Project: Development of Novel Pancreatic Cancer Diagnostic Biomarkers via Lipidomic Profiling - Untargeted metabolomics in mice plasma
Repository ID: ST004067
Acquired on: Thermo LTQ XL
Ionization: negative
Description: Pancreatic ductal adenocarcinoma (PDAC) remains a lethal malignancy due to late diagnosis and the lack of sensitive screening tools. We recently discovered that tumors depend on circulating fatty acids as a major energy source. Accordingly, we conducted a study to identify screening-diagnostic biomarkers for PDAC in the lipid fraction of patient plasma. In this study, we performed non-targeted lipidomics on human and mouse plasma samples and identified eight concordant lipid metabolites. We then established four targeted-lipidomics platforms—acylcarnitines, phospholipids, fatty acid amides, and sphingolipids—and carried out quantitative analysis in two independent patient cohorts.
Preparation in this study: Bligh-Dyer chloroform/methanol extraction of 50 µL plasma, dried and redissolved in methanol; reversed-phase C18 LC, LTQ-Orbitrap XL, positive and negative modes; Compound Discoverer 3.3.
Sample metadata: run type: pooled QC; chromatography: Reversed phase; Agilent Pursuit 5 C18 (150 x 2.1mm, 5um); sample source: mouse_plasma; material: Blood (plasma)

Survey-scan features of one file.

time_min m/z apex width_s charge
6.47 744.6 2.9e5 7 1
6.47 800.5 7.7e4 8 1
6.47 383.4 5.0e4 7 -
6.48 698.6 3.6e4 4 -
6.52 850.6 4.7e4 6 -
6.55 173.0 2.2e5 40 -
6.55 160.9 3.4e4 18 -
6.56 173.1 3.1e4 9 -
6.64 207.0 2.9e4 4 -
6.65 826.6 9.7e4 6 1
6.65 250.1 7.4e4 68 -
6.66 423.3 3.7e4 5 -
6.67 193.0 3.4e4 18 -
6.69 487.4 2.9e4 4 -
6.71 411.4 2.6e4 4 -
6.71 239.1 2.3e4 43 -
6.71 449.3 2.2e4 5 -
6.71 285.2 2.2e4 7 -
6.72 747.6 1.6e5 6 1
6.72 659.5 4.3e4 4 -
6.72 115.3 4.1e4 7 -
6.72 115.4 2.8e4 5 -
6.77 669.6 2.7e4 20 -
6.80 850.6 6.4e4 9 -
6.86 103.0 1.7e5 20 -
6.86 762.5 1.5e5 6 1
6.86 513.3 4.2e4 6 -
6.86 851.6 3.2e4 8 -
6.86 153.0 2.1e4 18 -
6.87 207.0 3.3e4 16 -
6.87 138.0 2.2e4 17 -
6.88 175.0 8.7e4 22 -
6.89 187.0 1.1e5 19 -
6.93 356.3 4.0e4 5 -
6.94 582.5 2.3e5 6 1
6.95 826.6 9.2e4 8 1
6.99 451.3 1.6e4 5 -
7.00 738.5 6.1e4 6 1
7.05 111.0 5.4e4 20 -
7.07 802.6 1.1e5 12 1
7.13 764.5 3.5e4 8 1
7.16 714.5 8.4e4 6 1
7.16 279.2 1.5e4 5 -
7.18 425.4 1.4e4 3 -
7.21 171.0 1.3e4 15 -
7.23 828.6 7.8e4 8 1
7.26 187.0 1.1e5 4 -
7.26 207.0 3.7e4 3 -
7.27 175.0 1.2e5 5 -
7.30 746.5 2.2e5 8 1
7.31 740.5 2.7e5 9 1
7.33 115.3 2.6e5 9 -
7.33 77.2 1.9e5 6 -
7.33 355.3 1.2e5 6 -
7.35 411.4 1.7e5 7 -
7.36 495.3 6.9e5 10 -
7.36 772.5 3.2e5 6 -
7.38 341.3 1.2e5 11 -
7.38 722.5 2.8e6 5 1
7.38 469.3 1.1e6 7 1
7.38 303.2 2.2e5 5 -
7.38 764.5 2.2e5 5 -
7.38 496.3 2.1e5 10 -
7.38 113.0 1.8e5 5 -
7.38 285.2 1.7e5 12 -
7.38 299.3 1.6e5 12 -
7.38 271.2 1.3e5 12 -
7.39 439.4 1.5e5 11 -
7.41 313.3 1.4e5 12 -
7.41 369.3 1.1e5 7 -
7.41 257.2 1.0e5 5 -
7.42 115.3 3.2e5 6 -
7.42 453.4 1.5e5 11 -
7.42 748.5 6.5e5 5 1
7.42 146.0 2.8e5 5 -
7.42 515.4 2.2e5 6 -
7.42 93.4 2.1e5 11 -
7.42 327.3 1.5e5 12 -
7.44 77.2 2.4e5 6 -
7.46 521.3 1.8e5 5 -
7.46 243.2 9.5e4 4 -
7.46 113.0 7.8e4 10 -
7.47 173.0 4.1e5 8 -
7.52 173.1 4.4e4 10 -
7.52 229.2 3.1e4 8 -
7.57 812.6 3.3e4 5 -
7.59 669.6 3.1e4 13 -
7.59 138.0 2.3e4 32 -
7.60 816.6 5.6e4 6 1
7.63 77.2 1.9e4 18 -
7.66 778.6 5.5e4 6 -
7.67 145.0 1.5e4 14 -
7.69 115.3 2.7e4 15 -
7.70 878.6 3.1e4 7 -
7.76 804.6 9.0e4 10 1
7.76 790.5 2.7e4 6 -
7.88 610.5 2.3e4 5 -
7.90 854.6 6.1e4 10 1
7.93 572.4 1.9e4 5 -
7.97 766.5 9.7e4 8 1
7.97 207.0 3.2e4 24 -
7.97 145.0 1.7e4 6 -
8.05 832.6 1.3e4 6 -
8.13 742.5 8.0e4 8 1
8.17 103.0 1.9e5 33 -
8.19 187.0 1.2e5 6 -
8.19 175.0 1.0e5 6 -
8.19 207.0 4.2e4 5 -
8.20 160.9 3.4e4 24 -
8.22 830.6 1.2e5 21 1
8.22 774.5 5.3e4 8 1
8.22 193.0 3.1e4 6 -
8.22 115.3 2.7e4 12 -
8.22 201.0 2.4e4 3 -
8.30 187.1 3.7e4 7 -
8.30 239.1 2.3e4 56 -
8.32 113.0 1.1e5 8 -
8.32 656.6 4.1e4 5 -
8.32 495.3 4.0e4 16 -
8.32 257.2 3.0e4 40 -
8.32 201.1 2.8e4 14 -
8.32 157.0 2.7e4 5 -
8.32 327.3 2.3e4 6 -
8.33 229.1 3.2e4 11 -
8.33 299.3 2.8e4 40 -
8.41 193.0 3.3e4 9 -
8.44 750.5 8.1e4 8 1
8.47 103.0 3.5e4 8 -
8.50 93.4 2.2e4 5 -
8.51 856.6 5.9e4 15 1
8.52 543.5 8.9e4 8 1
8.52 115.3 3.6e4 17 -
8.52 77.2 2.6e4 11 -
8.58 609.6 4.6e4 7 -
8.58 187.1 3.9e4 29 -
8.58 229.2 3.3e4 27 -
8.58 285.2 3.2e4 40 -
8.59 852.7 7.4e4 7 1
8.59 115.3 3.7e4 9 -
8.59 669.6 3.3e4 65 -
8.59 271.2 3.1e4 39 -
8.59 138.0 2.7e4 3 -
8.63 113.0 1.9e5 22 -
8.63 115.3 4.3e4 8 -
8.63 249.0 3.9e4 17 -
8.63 146.0 3.7e4 46 -
8.63 139.0 3.2e4 23 -
8.63 181.0 2.9e4 15 -
8.63 313.3 2.5e4 32 -
8.64 726.5 2.8e4 5 -
8.71 239.1 2.5e4 5 -
8.72 157.0 3.9e4 20 -
8.78 844.6 3.8e4 9 -
8.83 131.1 2.1e4 14 -
8.88 806.6 4.1e4 7 -
8.93 193.0 2.9e4 18 -
8.96 175.0 4.1e4 19 -
9.01 527.4 4.8e4 8 -
9.01 103.0 3.6e4 13 -
9.01 160.9 3.3e4 24 -
9.02 832.6 1.1e5 13 1
9.07 111.0 6.1e4 38 -
9.08 173.0 2.8e5 69 -
9.08 250.1 7.3e4 353 -
9.08 638.6 4.7e4 8 -
9.08 239.1 2.5e4 24 -
9.08 138.0 2.4e4 33 -
9.12 115.3 2.9e4 7 -
9.13 855.7 4.8e4 15 1
9.13 664.6 2.2e4 4 -
9.26 173.1 6.4e4 74 -
9.26 243.2 4.2e4 25 -
9.26 271.2 3.6e4 27 -
9.26 215.1 3.2e4 7 -
9.26 146.0 3.0e4 21 -
9.26 327.3 2.9e4 9 -
9.26 145.1 2.6e4 7 -
9.37 187.1 4.0e4 27 -
9.46 690.6 1.0e5 11 1
9.46 285.2 3.6e4 28 -
9.46 201.1 3.3e4 67 -
9.46 327.3 2.8e4 7 -
9.53 229.2 4.6e4 25 -
9.53 257.2 4.1e4 27 -
9.53 299.3 3.8e4 26 -
9.53 115.3 3.7e4 26 -
9.53 313.3 3.4e4 23 -
9.63 527.4 8.4e4 10 -
9.64 684.6 2.3e5 10 1
9.64 828.7 9.8e4 11 1
9.64 229.1 3.7e4 40 -
9.68 854.7 2.0e5 11 1
9.68 710.6 1.4e5 9 1
9.68 146.0 5.9e4 17 -
9.72 187.1 3.7e4 8 -
9.72 103.0 3.6e4 4 -
9.75 146.0 4.4e4 10 -
9.81 313.3 4.6e4 17 -
9.81 257.2 4.4e4 35 -
9.81 299.3 3.9e4 31 -
